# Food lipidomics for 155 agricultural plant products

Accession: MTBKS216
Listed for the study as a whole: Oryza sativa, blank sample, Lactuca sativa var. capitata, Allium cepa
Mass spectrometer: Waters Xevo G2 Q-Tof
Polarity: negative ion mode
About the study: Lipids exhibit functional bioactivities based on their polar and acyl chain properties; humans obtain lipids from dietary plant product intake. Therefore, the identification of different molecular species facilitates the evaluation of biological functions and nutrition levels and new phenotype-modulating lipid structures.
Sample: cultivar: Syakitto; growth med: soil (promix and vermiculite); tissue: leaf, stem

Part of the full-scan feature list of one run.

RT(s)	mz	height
276	299.2013	4.1e2
276	691.4283	4.6e2
276	923.6490	4.4e2
276	123.0575	2.5e2
276	854.6020	2.3e2
277	868.5902	6.1e2
277	814.5670	3.8e2
277	794.5553	2.3e2
277	1007.6139	2.2e2
278	712.4893	4.2e2
278	813.5555	3.0e2
278	1007.6371	2.9e2
278	872.6151	2.7e2
278	883.5452	2.0e2
279	803.5566	5.4e2
279	584.5246	3.8e2
279	747.5214	3.0e2
279	1005.6328	2.5e2
279	756.4773	2.0e2
279	426.4044	3.9e2
280	818.5730	5.0e2
280	671.4701	4.7e2
280	693.4455	3.4e2
280	871.5937	2.1e2
280	935.4970	6.9e2
280	1528.1360	6.0e2
280	715.5344	4.9e2
280	494.4576	4.5e2
280	485.2864	1.9e2
281	822.5509	7.0e2
281	833.5996	4.9e2
281	966.4934	4.3e2
281	768.5562	7.2e2
281	826.5609	3.6e2
281	915.5465	2.4e2
282	778.5712	3.4e2
282	844.6034	3.1e2
282	745.4954	3.0e2
282	882.5531	3.0e2
282	812.5356	2.7e2
